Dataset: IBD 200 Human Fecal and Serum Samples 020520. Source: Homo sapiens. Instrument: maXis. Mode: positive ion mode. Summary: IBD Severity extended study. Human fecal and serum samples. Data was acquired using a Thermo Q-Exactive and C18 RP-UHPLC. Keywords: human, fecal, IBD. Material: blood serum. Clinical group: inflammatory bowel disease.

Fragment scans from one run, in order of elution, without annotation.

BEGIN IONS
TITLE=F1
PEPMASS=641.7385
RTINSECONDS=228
120.0803 10
556.6772 12
565.1843 10
565.6852 22
566.1955 11
630.2169 14
638.7266 100
639.2236 74
639.7263 37
640.2273 11
END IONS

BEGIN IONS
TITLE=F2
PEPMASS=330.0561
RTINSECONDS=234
93.0577 19
98.9751 27
108.0426 64
131.0827 19
156.0118 100
156.0769 76
177.0485 21
190.1279 21
217.1225 20
311.0786 100
END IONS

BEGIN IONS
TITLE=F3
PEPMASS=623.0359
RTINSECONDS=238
393.9688 14
413.9822 7
415.9729 7
455.9887 11
475.9958 8
477.9900 23
540.0065 70
541.0120 8
558.0186 14
623.0300 100
END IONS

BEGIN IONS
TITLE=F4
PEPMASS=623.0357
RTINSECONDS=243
393.9706 17
413.9779 9
415.9727 8
455.9869 13
475.9939 14
477.9886 33
540.0060 80
541.0048 8
558.0142 26
623.0318 100
END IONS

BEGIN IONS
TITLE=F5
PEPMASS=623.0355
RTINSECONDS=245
393.9743 14
413.9774 9
415.9697 8
455.9858 11
475.9961 14
477.9898 29
540.0060 76
541.0071 9
558.0167 28
623.0333 100
END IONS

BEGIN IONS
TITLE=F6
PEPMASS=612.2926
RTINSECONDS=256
162.9190 5
300.9231 5
461.9676 5
498.8826 7
594.2839 9
595.2737 5
609.3409 5
610.3558 5
612.2892 100
END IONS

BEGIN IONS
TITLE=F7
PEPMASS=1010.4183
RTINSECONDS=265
479.1723 5
480.2850 7
538.2825 7
554.2464 100
555.2496 29
556.2411 15
560.2596 28
561.2756 5
572.2771 5
1010.4048 45
END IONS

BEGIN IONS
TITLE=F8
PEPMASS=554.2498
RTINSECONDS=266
500.2086 2
518.2276 3
519.2277 1
536.2373 8
537.2399 4
538.2369 2
554.2456 100
END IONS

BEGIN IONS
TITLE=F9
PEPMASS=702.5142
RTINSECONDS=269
119.0518 5
221.1264 16
249.1271 9
442.9466 5
450.0458 5
570.9404 6
644.0109 100
645.0165 12
646.0150 5
END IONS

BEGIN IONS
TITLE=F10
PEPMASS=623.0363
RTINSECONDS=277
393.9702 15
413.9767 10
415.9715 11
455.9899 13
475.9921 18
477.9904 33
540.0071 84
541.0085 9
558.0181 26
623.0314 100
END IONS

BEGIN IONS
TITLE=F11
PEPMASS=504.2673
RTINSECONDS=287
126.0233 3
412.3003 3
424.2519 5
468.2454 5
486.2562 20
487.2558 7
488.2623 2
504.2632 100
END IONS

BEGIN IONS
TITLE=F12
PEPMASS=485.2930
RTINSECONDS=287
158.0817 9
208.0622 9
319.2490 10
337.2509 20
412.2837 100
413.2903 26
430.2962 23
431.2898 9
464.2811 19
470.2913 36
END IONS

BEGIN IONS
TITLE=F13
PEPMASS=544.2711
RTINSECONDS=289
181.0857 2
490.3008 3
506.2211 2
508.2431 4
526.2542 4
528.2681 2
528.6201 2
541.2555 3
542.2443 4
544.2654 100
END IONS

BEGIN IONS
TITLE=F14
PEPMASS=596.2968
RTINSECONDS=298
393.1185 2
449.1028 2
542.2695 2
578.2817 7
579.2956 3
580.2782 3
593.3826 3
596.2936 100
END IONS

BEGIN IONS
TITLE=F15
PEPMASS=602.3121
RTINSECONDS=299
357.1250 6
402.7931 5
449.1150 6
468.6510 6
548.2877 7
596.2791 6
599.2874 7
600.2820 7
602.3096 100
END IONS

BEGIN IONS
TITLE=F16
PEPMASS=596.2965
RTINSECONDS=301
337.2782 1
542.2584 1
560.2665 1
578.2827 7
579.2841 4
580.2962 1
596.2919 100
END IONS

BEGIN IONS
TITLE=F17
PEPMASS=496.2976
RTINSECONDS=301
85.0274 27
97.1022 5
237.2188 10
260.9760 5
265.1075 5
339.2581 14
398.3270 8
416.3362 100
417.3419 27
418.3489 5
END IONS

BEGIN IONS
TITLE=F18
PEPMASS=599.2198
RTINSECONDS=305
299.1410 6
319.0857 85
320.0883 15
337.0956 100
338.0999 27
355.1067 95
356.1102 19
476.2194 5
477.2301 6
599.2173 51
END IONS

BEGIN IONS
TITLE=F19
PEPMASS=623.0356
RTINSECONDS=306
331.9546 9
393.9732 16
413.9767 9
455.9868 13
475.9932 18
477.9893 29
540.0049 87
541.0107 11
558.0166 26
623.0325 100
END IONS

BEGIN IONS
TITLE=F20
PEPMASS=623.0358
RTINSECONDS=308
393.9707 15
413.9755 10
415.9753 9
455.9846 12
475.9926 13
477.9907 28
540.0063 74
541.0121 8
558.0178 22
623.0302 100
END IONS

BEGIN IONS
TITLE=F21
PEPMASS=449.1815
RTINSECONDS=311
185.0514 9
273.1439 100
274.1481 17
289.1129 15
325.1306 6
351.1555 12
351.9878 6
352.1580 6
369.1654 7
431.1710 13
END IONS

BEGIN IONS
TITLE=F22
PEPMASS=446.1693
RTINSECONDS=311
199.0258 9
273.1457 100
274.1512 12
307.1224 8
347.8712 6
369.1655 19
393.2793 6
412.2878 6
430.2943 6
431.1702 10
END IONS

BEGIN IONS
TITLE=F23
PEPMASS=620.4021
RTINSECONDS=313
331.9566 8
393.9724 14
413.9768 10
415.9711 13
455.9875 15
475.9933 18
477.9905 32
540.0071 100
541.0074 15
558.0157 26
END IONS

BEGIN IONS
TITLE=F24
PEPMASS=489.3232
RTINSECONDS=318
408.2600 28
409.2633 21
426.2737 22
427.2778 19
444.2766 24
452.2508 53
470.2577 100
471.2572 22
479.2663 20
489.3172 98
END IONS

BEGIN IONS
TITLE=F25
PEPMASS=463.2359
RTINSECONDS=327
141.0184 51
163.0820 12
191.1074 100
192.1086 30
205.1217 58
206.1252 18
217.1235 45
231.1380 18
287.1975 28
461.3080 48
END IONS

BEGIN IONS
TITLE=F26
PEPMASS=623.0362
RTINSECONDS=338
393.9703 14
413.9757 9
415.9731 10
455.9882 17
475.9934 15
477.9902 33
540.0075 85
541.0117 11
558.0189 27
623.0334 100
END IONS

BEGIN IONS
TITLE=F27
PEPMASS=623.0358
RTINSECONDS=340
393.9719 9
413.9805 8
415.9761 10
455.9843 10
475.9969 13
477.9884 27
540.0054 76
541.0134 9
558.0173 22
623.0297 100
END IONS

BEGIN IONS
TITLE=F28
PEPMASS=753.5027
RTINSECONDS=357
118.0001 7
125.0018 9
129.0506 8
166.0633 7
184.0735 82
602.0292 5
753.4992 100
END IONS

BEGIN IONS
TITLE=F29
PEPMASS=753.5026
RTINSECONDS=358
184.0735 76
226.9534 7
520.0233 5
753.4973 100
END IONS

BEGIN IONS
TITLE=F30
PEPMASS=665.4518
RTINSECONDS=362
104.1055 5
361.0804 3
560.1894 3
665.4457 100
END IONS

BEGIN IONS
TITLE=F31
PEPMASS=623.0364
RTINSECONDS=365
361.2725 24
393.9693 15
455.9891 14
475.9938 16
477.9926 29
540.0068 76
541.0109 9
558.0162 28
621.4188 33
623.0322 100
END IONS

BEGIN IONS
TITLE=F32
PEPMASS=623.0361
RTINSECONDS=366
361.2749 16
393.9700 14
455.9870 15
475.9955 18
477.9896 36
540.0066 89
541.0045 10
558.0176 24
621.4180 17
623.0328 100
END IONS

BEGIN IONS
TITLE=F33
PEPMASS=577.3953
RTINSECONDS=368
104.1072 4
184.0693 4
376.8295 4
442.8999 4
577.3942 100
END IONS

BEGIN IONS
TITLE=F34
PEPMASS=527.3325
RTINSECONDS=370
120.9651 11
133.0858 10
164.0099 11
385.2715 100
386.2780 16
481.2331 15
482.2408 12
524.2793 16
525.2726 11
527.3320 69
END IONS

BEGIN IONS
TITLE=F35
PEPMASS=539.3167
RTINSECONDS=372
86.0959 4
146.9831 16
184.0734 100
223.0192 3
308.2615 4
337.2727 11
359.2573 4
483.2494 37
484.2497 7
539.3123 3
END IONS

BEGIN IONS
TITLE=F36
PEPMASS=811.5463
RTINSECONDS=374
104.1060 4
184.0728 100
185.0773 8
811.5384 52
END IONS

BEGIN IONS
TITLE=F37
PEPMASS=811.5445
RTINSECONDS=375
104.1068 12
184.0733 100
185.0784 8
811.5399 60
END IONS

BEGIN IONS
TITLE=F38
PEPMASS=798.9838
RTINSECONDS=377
104.1073 48
483.2469 8
520.3409 17
521.3444 5
539.3121 17
539.8164 8
542.3210 100
543.3267 28
544.3355 9
798.9770 56
END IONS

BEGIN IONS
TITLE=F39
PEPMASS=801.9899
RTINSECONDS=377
104.1074 38
483.2492 8
520.3401 19
539.3135 12
542.3213 100
543.3254 29
544.3347 7
798.9794 30
799.4796 41
799.9812 19
END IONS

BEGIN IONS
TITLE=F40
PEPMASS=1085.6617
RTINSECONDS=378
104.1072 52
520.3412 28
542.3210 100
543.3265 27
544.3390 56
545.3433 14
566.3222 87
567.3255 28
568.3412 27
1085.6531 80
END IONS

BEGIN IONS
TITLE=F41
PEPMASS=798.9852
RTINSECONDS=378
104.1077 51
184.0724 16
483.2487 8
520.3405 39
539.3156 10
542.3243 100
543.3239 16
566.3175 14
567.3241 8
798.9748 28
END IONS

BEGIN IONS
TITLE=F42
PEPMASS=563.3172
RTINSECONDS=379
104.1072 65
184.0736 13
507.2467 100
508.2548 15
526.3244 5
534.2679 3
550.3412 5
563.3143 8
END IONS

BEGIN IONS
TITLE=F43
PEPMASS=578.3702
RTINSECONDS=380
86.0962 7
104.1085 17
240.1021 12
449.2007 7
459.2507 10
518.3234 19
519.3267 11
520.3223 7
575.3679 10
578.3655 100
END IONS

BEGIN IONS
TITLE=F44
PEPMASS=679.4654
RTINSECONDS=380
104.1071 5
184.0715 4
363.1903 4
622.0204 3
644.4092 3
679.4594 100
END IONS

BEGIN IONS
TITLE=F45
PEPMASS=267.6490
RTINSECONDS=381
86.0966 42
104.1064 21
112.9915 33
118.9215 13
124.9996 47
136.9322 17
162.9464 29
166.0613 20
184.0736 100
240.1002 33
END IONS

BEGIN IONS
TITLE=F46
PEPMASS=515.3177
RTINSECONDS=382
104.1068 11
146.9821 43
184.0725 10
240.0977 10
313.2742 48
314.2786 6
459.2490 100
460.2506 16
512.3256 9
515.3148 12
END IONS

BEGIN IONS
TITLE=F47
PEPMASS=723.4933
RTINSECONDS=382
99.9875 6
104.1090 13
313.2774 7
359.7794 5
459.2495 13
518.3152 17
723.4861 100
END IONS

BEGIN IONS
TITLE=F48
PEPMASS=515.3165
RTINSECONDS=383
104.1071 15
146.9819 56
184.0737 14
313.2747 44
459.2487 100
460.2496 15
512.3234 27
512.8252 19
513.3286 11
515.3109 9
END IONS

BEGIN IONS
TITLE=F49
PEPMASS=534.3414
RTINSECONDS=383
262.9253 5
338.2730 4
361.0689 4
531.2639 7
531.3306 9
532.3211 8
534.3370 100
END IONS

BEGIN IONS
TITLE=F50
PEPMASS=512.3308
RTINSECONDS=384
104.1099 79
240.0962 100
415.2508 96
422.9011 76
509.3341 76
END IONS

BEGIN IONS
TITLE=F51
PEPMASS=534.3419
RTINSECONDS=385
184.0757 6
440.8451 4
449.2036 8
467.2063 5
492.2417 5
510.2617 5
534.3403 100
END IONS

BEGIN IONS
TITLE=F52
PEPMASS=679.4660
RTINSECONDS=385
184.0764 8
191.0544 7
258.8954 5
383.0251 6
408.8802 6
637.2610 8
679.4596 100
END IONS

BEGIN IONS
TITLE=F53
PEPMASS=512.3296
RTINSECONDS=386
159.1415 5
169.1082 4
461.7428 4
468.3674 7
509.8055 5
512.3251 100
END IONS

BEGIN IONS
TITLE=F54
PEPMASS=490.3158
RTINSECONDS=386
85.0309 4
184.0733 6
288.9226 4
431.2227 4
441.1840 5
478.3239 8
487.2991 9
487.7999 6
490.3139 100
END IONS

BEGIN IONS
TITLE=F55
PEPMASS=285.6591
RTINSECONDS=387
104.1075 62
112.9912 48
118.9187 11
124.9998 14
136.9315 22
162.9466 23
180.9581 19
184.0738 100
192.9568 16
210.9700 13
END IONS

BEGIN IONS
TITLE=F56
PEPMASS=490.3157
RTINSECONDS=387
86.0983 5
104.1084 45
124.9986 6
184.0737 100
313.2856 4
426.2139 3
478.3262 9
487.3095 12
487.8085 4
490.3122 53
END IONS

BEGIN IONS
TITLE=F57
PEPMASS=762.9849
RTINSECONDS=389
104.1075 54
184.0734 54
459.2477 9
515.3137 20
515.8150 11
518.3215 100
519.3263 25
759.5729 16
760.5863 42
762.9792 76
END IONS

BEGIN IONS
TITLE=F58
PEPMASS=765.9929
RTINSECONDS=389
104.1075 47
459.2498 11
496.3419 9
515.3124 15
518.3223 100
519.3251 31
762.9775 41
763.4818 43
763.9824 21
764.4819 8
END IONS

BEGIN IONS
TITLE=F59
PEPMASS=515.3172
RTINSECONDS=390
86.0973 6
104.1069 56
146.9814 5
313.2733 8
459.2488 100
460.2514 17
478.3269 5
485.7748 5
486.2726 4
515.3123 7
END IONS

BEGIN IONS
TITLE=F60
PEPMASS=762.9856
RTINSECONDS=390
104.1067 5
184.0731 100
185.0763 9
518.3225 4
759.5725 28
760.5847 72
END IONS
